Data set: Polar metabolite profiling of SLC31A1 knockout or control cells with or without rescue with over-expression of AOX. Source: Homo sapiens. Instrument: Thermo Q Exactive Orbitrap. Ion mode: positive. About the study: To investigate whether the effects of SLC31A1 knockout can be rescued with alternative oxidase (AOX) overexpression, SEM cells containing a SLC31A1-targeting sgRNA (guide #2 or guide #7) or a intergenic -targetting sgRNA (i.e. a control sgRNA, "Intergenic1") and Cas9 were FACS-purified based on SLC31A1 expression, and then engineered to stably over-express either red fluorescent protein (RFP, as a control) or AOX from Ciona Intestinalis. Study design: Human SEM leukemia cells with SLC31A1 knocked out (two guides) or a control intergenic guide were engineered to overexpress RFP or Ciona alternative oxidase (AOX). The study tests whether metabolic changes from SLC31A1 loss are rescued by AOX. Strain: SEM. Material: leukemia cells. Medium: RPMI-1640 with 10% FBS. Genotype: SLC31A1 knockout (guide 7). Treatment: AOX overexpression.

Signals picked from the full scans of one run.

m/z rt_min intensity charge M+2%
124.100 6.88 5.3e6 - -
77.091 6.88 1.4e6 - -
170.092 6.88 1.1e6 1 -
202.071 6.93 1.6e6 1 -
322.076 6.93 4.5e5 1 -
184.060 6.96 9.2e5 1 -
117.074 6.98 6.1e6 1 -
83.060 6.98 1.0e6 - -
116.074 7.01 6.2e5 - -
116.074 7.01 5.3e5 - -
70.065 7.03 2.6e6 1 -
124.087 7.03 4.2e5 - -
116.071 7.06 1.0e8 1 -
122.084 7.06 1.5e7 - -
378.138 7.06 9.0e6 1 3
384.152 7.06 1.2e6 1 -
75.075 7.06 8.0e5 - -
88.112 7.06 5.6e5 - -
121.081 7.06 5.1e5 - -
321.128 7.06 4.1e5 1 -
156.102 7.06 3.4e5 1 -
263.076 7.08 3.2e7 1 2
245.065 7.08 1.0e7 1 1
115.039 7.08 6.7e5 1 -
144.982 7.08 5.9e5 - -
117.074 7.11 5.4e6 1 -
145.099 7.13 4.6e5 - -
285.058 7.18 1.7e6 1 -
555.110 7.18 3.3e5 1 -
221.113 7.21 7.8e5 - -
367.048 7.21 3.5e5 - -
187.071 7.21 3.2e5 - -
227.055 7.23 5.7e5 - -
197.045 7.23 5.2e5 - -
347.096 7.23 3.7e5 1 -
319.063 7.23 3.7e5 - -
192.108 7.26 1.1e7 - -
182.081 7.26 5.7e6 1 -
174.085 7.26 2.5e6 - -
136.076 7.26 1.8e6 1 -
165.055 7.26 1.5e6 1 -
454.176 7.26 1.0e6 1 -
127.076 7.26 6.6e5 - -
444.149 7.26 5.5e5 1 -
123.044 7.26 4.5e5 - -
156.074 7.26 4.0e5 - -
145.100 7.28 2.5e6 - -
130.068 7.28 1.0e6 - -
191.105 7.28 6.8e5 - -
262.092 7.31 8.9e5 - -
171.076 7.33 6.7e5 1 -
189.087 7.36 1.4e6 1 -
382.133 7.36 5.7e5 1 -
190.035 7.36 4.1e5 - -
102.055 7.38 2.5e6 - -
225.072 7.38 4.8e5 - -
206.102 7.41 8.8e5 1 -
217.082 7.43 4.2e5 - -
230.027 7.46 7.2e5 - -
124.087 7.46 3.5e5 - -
280.102 7.51 6.0e5 1 -
162.112 7.56 4.6e6 1 -
274.103 7.61 4.8e5 1 -
146.118 7.66 1.3e6 1 -
248.076 7.68 3.4e5 - -
375.090 7.71 8.9e5 1 -
252.108 7.71 7.6e5 - -
249.108 7.73 7.8e5 1 -
359.038 7.78 4.1e5 - -
203.066 7.81 5.3e6 1 1
185.056 7.81 2.2e6 1 -
167.045 7.81 9.6e5 - -
175.108 7.81 8.4e5 1 -
137.035 7.81 7.5e5 - -
276.071 7.81 5.3e5 1 -
243.047 7.83 8.0e5 1 -
214.071 7.86 1.6e6 1 -
326.088 7.86 4.6e5 - -
331.043 7.86 3.7e5 - -
166.053 7.88 2.6e6 1 6
294.082 7.88 1.3e6 1 -
172.067 7.88 7.7e5 - -
247.092 7.88 6.0e5 1 -
198.089 7.88 4.9e5 - -
195.061 7.88 3.2e5 - -
298.093 7.91 1.1e6 1 -
323.011 7.93 1.3e6 1 10
303.049 7.93 7.6e5 1 -
472.109 7.93 4.5e5 1 -
363.091 7.93 3.5e5 1 -
204.087 7.96 1.0e6 1 -
247.058 7.98 4.6e6 1 3
713.061 7.98 1.3e6 - -
202.035 7.98 1.2e6 1 -
711.064 7.98 1.1e6 - -
715.059 7.98 1.1e6 1 61
269.040 7.98 1.0e6 1 10
709.067 7.98 6.1e5 - -
438.099 7.98 5.4e5 1 -
338.049 7.98 5.1e5 - -
340.046 7.98 3.8e5 - -
192.050 8.01 2.5e7 1 1
212.095 8.01 2.8e6 1 5
236.076 8.01 2.2e6 1 -
397.072 8.01 1.4e6 1 -
357.080 8.01 1.3e6 1 -
232.081 8.01 1.2e6 - -
174.040 8.01 8.2e5 - -
171.113 8.01 7.3e5 - -
217.082 8.01 6.6e5 1 -
392.117 8.01 5.5e5 1 -
251.095 8.01 3.8e5 1 -
319.004 8.01 3.5e5 - -
232.043 8.01 3.4e5 - -
178.071 8.01 3.4e5 - -
244.081 8.01 3.3e5 - -
208.045 8.01 3.3e5 - -
257.077 8.03 9.5e5 1 -
220.081 8.03 6.8e5 - -
166.071 8.03 5.3e5 - -
164.055 8.03 4.4e5 - -
293.098 8.06 1.3e6 1 -
291.051 8.06 4.4e5 - -
250.092 8.08 3.1e6 - -
319.076 8.11 3.9e5 1 -
74.096 8.23 7.7e5 1 -
291.068 8.23 7.0e5 1 -
332.075 8.23 3.9e5 - -
347.057 8.23 3.7e5 1 -
219.097 8.26 1.7e6 1 -
415.083 8.36 1.0e6 1 -
233.077 8.39 2.5e6 1 -
215.066 8.39 5.2e5 1 -
120.066 8.41 7.1e6 1 -
125.076 8.44 4.2e6 - -
74.060 8.44 6.6e5 - -
78.067 8.44 4.6e5 - -
107.065 8.44 4.6e5 - -
192.087 8.44 4.4e5 1 -
296.097 8.44 3.3e5 - -
363.069 8.46 5.0e5 1 -
293.086 8.46 4.7e5 - -
358.114 8.46 4.3e5 - -
132.066 8.51 4.9e7 1 1
156.077 8.51 6.5e6 1 -
118.079 8.51 1.5e6 - -
86.060 8.51 1.1e6 1 -
110.071 8.51 3.3e5 - -
114.055 8.51 3.3e5 - -
165.088 8.54 1.4e7 - -
132.076 8.54 8.1e6 1 5
133.069 8.54 3.0e6 1 -
164.085 8.54 6.6e5 - -
441.161 8.59 1.8e7 1 3
94.062 8.59 1.4e6 - -
135.096 8.59 4.4e5 - -
355.067 8.61 5.3e5 1 -
280.092 8.61 4.1e5 - -
120.065 8.64 2.4e6 - -
666.129 8.64 6.8e5 1 -
258.110 8.66 9.0e7 1 1
90.055 8.66 3.6e6 1 -
94.062 8.66 1.9e6 - -
247.092 8.66 6.9e5 1 -
124.999 8.66 5.4e5 - -
125.076 8.69 1.2e6 - -
184.073 8.69 7.1e5 - -
373.053 8.69 5.7e5 - -
368.098 8.69 4.9e5 1 -
319.063 8.69 4.6e5 - -
129.066 8.69 3.8e5 - -
336.089 8.71 2.7e6 1 5
232.043 8.71 5.7e5 - -
261.059 8.71 3.3e5 - -
126.022 8.74 1.3e7 1 5
192.050 8.74 3.5e6 1 -
335.081 8.74 7.3e5 - -
251.036 8.74 7.3e5 - -
275.076 8.74 5.0e5 - -
148.060 8.76 3.4e6 - -
323.094 8.76 9.9e5 - -
174.040 8.76 9.3e5 - -
168.011 8.76 7.3e5 - -
167.048 8.76 6.3e5 - -
293.097 8.78 1.1e6 1 -
351.009 8.78 6.7e5 1 11
368.081 8.78 6.0e5 - -
399.011 8.78 4.4e5 1 -
486.071 8.78 4.2e5 1 -
361.056 8.81 6.3e6 1 3
378.082 8.81 2.5e6 1 4
360.060 8.81 1.6e6 - -
104.107 8.81 1.2e6 - -
194.066 8.81 9.4e5 - -
141.018 8.81 6.8e5 - -
377.086 8.81 6.3e5 - -
265.103 8.81 3.7e5 - -
248.076 8.81 3.6e5 - -
206.066 8.81 3.3e5 - -
333.085 8.83 1.9e7 1 2
266.087 8.83 4.3e6 1 -
177.039 8.83 3.8e6 1 -
383.038 8.83 2.7e6 1 -
110.027 8.83 2.0e6 - -
236.076 8.83 6.7e5 - -
348.069 8.86 8.3e7 1 2
170.058 8.86 1.5e7 1 -
426.046 8.86 8.4e5 1 -
129.018 8.86 7.1e5 - -
97.028 8.86 6.5e5 - -
199.021 8.86 4.8e5 - -
204.044 8.86 3.5e5 - -
136.061 8.88 5.1e6 1 -
382.041 8.91 7.1e5 - -
532.088 8.91 6.1e5 1 -
146.092 8.91 3.8e5 - -
233.077 8.93 2.5e6 1 -
83.060 8.93 9.1e5 - -
276.071 8.93 7.8e5 - -
363.091 8.93 4.2e5 1 -
130.050 8.96 1.0e8 1 1
147.076 8.96 7.5e7 1 1
171.076 8.96 5.8e6 1 -
131.053 8.96 5.8e6 1 23
84.044 8.96 4.0e6 - -
101.071 8.96 1.2e6 - -
144.982 8.96 3.7e5 - -
104.107 8.98 3.6e6 1 -
148.073 8.98 6.5e5 - -
347.058 8.98 4.0e5 - -
158.154 8.98 3.4e5 - -
664.114 9.01 3.8e6 1 6
342.102 9.01 8.3e5 1 -
133.061 9.06 3.4e7 1 1
393.102 9.06 4.5e6 1 4
87.055 9.06 2.3e6 1 -
116.034 9.06 1.1e6 - -
415.083 9.06 9.2e5 1 -
245.077 9.06 3.4e5 - -
263.087 9.08 3.5e6 1 -
493.110 9.08 7.7e5 1 -
525.156 9.08 3.6e5 1 -
249.108 9.11 2.0e6 1 -
191.066 9.11 1.9e6 1 -
347.071 9.13 1.1e6 - -
257.077 9.13 7.0e5 1 -
210.061 9.13 6.6e5 - -
301.052 9.13 5.7e5 1 -
329.061 9.13 4.4e5 1 18
190.071 9.13 3.6e5 - -
90.055 9.15 1.5e6 - -
340.086 9.15 3.8e5 - -
83.060 9.18 9.7e5 1 -
268.102 9.18 5.2e5 - -
294.082 9.20 2.8e6 1 -
433.094 9.20 9.2e5 - -
166.071 9.20 6.0e5 - -
224.076 9.20 5.3e5 - -
363.052 9.20 3.7e5 - -
104.071 9.23 2.6e6 1 -
291.068 9.23 4.9e5 - -
87.044 9.23 4.5e5 - -
86.060 9.23 4.2e5 - -
238.092 9.23 3.3e5 - -
84.044 9.25 3.7e6 - -
106.050 9.25 1.1e6 1 -
162.076 9.30 1.0e6 1 -
508.109 9.30 6.5e5 1 -
252.108 9.30 5.2e5 1 -
130.045 9.33 4.6e5 - -
76.039 9.33 3.4e5 - -
558.163 9.35 5.9e5 1 -
131.034 9.35 5.2e5 - -
355.067 9.35 4.8e5 - -
110.057 9.35 4.7e5 - -
148.060 9.38 1.1e8 1 1
84.044 9.38 7.5e6 1 -
102.055 9.38 5.7e6 1 -
154.074 9.38 4.9e6 - -
136.064 9.38 1.1e6 - -
149.058 9.38 5.0e5 - -
540.156 9.38 4.0e5 1 -
172.080 9.38 3.8e5 - -
584.144 9.40 2.4e6 1 8
147.076 9.43 4.2e6 - -
216.063 9.43 1.4e6 - -
171.149 9.43 1.0e6 - -
459.074 9.43 9.8e5 1 -
148.054 9.43 8.6e5 - -
419.081 9.45 2.2e6 1 4
437.091 9.45 8.3e5 1 -
74.096 9.48 1.1e6 - -
454.118 9.48 8.6e5 1 -
156.042 9.48 5.5e5 - -
139.123 9.48 5.4e5 - -
125.000 9.50 2.3e6 - -
339.107 9.50 8.5e5 - -
367.138 9.53 1.3e7 1 2
184.064 9.53 2.3e6 - -
206.055 9.53 1.9e6 1 -
184.062 9.53 1.1e6 - -
184.139 9.53 9.2e5 - -
98.984 9.53 7.3e5 - -
184.059 9.53 4.8e5 - -
185.071 9.55 1.2e6 - -
398.080 9.55 6.5e5 - -
159.076 9.55 5.6e5 - -
166.026 9.55 3.3e5 - -
184.073 9.58 3.6e8 1 1
688.129 9.58 2.7e6 1 12
399.143 9.58 2.0e6 1 -
134.045 9.58 5.6e5 - -
710.112 9.58 4.6e5 1 -
86.096 9.58 4.3e5 - -
262.050 9.60 5.7e6 - -
176.103 9.60 7.1e5 - -
139.055 9.60 5.7e5 - -
691.133 9.60 4.5e5 1 -
505.069 9.63 2.2e7 1 8
508.072 9.63 3.4e6 1 7
184.065 9.63 2.1e6 - -
185.071 9.65 8.7e5 - -
527.051 9.65 6.9e5 1 -
184.067 9.68 1.6e6 - -
84.044 9.68 1.4e6 - -
74.096 9.68 1.0e6 1 -
184.008 9.68 6.6e5 - -
184.141 9.68 6.4e5 - -
321.092 9.68 5.4e5 1 -
477.080 9.68 4.2e5 - -
131.118 9.70 8.7e5 - -
173.021 9.72 1.3e6 - -
136.061 9.75 4.7e5 - -
250.092 9.77 1.7e6 1 -
114.091 9.77 3.4e5 - -
167.074 9.80 1.7e6 - -
230.066 9.82 7.7e6 1 -
428.035 9.85 1.6e7 1 2
210.061 9.85 2.2e6 1 13
192.050 9.85 1.4e6 1 6
131.118 9.85 1.2e6 1 -
120.066 9.85 6.8e5 - -
855.057 9.85 6.5e5 1 -
278.086 9.85 6.1e5 1 -
611.097 9.85 4.3e5 1 -
174.040 9.85 4.1e5 - -
296.097 9.85 4.0e5 - -
245.113 9.85 3.3e5 - -
166.071 9.87 3.6e7 1 1
325.042 9.87 7.8e5 1 -
251.087 9.87 3.9e5 - -
320.107 9.87 3.9e5 - -
450.018 9.90 7.8e5 - -
296.063 9.92 5.7e5 - -
608.088 9.95 1.4e6 1 7
136.062 9.95 1.1e6 - -
125.000 9.95 6.5e5 - -
204.086 9.95 5.6e5 1 -
191.066 9.95 5.3e5 - -
189.196 9.95 3.4e5 1 -
472.129 9.95 3.3e5 - -
293.098 9.97 3.7e6 1 2
74.096 9.97 1.0e6 - -
233.065 9.97 5.1e5 - -
215.055 9.97 3.6e5 - -
360.113 10.05 1.2e6 1 -
275.087 10.05 4.1e5 1 -
231.011 10.07 5.8e5 - -
324.091 10.07 4.3e5 1 -
337.087 10.10 4.6e5 1 -
231.097 10.10 3.6e5 - -
365.067 10.12 1.2e6 1 3
249.045 10.12 5.0e5 - -
248.076 10.12 3.4e5 - -
391.086 10.33 3.9e5 1 -
324.058 10.35 5.6e5 1 -
263.124 10.38 4.3e5 1 -
165.087 10.40 1.6e6 - -
347.057 10.50 5.6e5 - -
348.055 10.56 4.0e5 - -
342.102 10.58 1.1e6 1 -
340.086 10.58 3.8e5 1 -
393.102 10.61 1.0e6 1 -
249.060 10.61 5.4e5 1 -
275.040 10.63 4.1e5 1 -
226.056 10.66 9.9e5 1 6
231.011 10.66 9.2e5 1 -
165.087 10.66 8.4e5 - -
442.062 10.66 6.8e5 1 -
321.092 10.66 5.4e5 - -
257.077 10.66 3.5e5 - -
231.097 10.66 3.3e5 - -
210.061 10.73 2.4e6 1 2
365.081 10.73 1.1e6 1 -
335.058 10.73 5.2e5 1 -
330.102 10.73 4.1e5 1 -
584.087 10.76 7.4e5 1 6
405.008 10.84 2.4e6 1 3
422.035 10.84 2.3e6 1 2
382.077 10.84 8.8e5 1 -
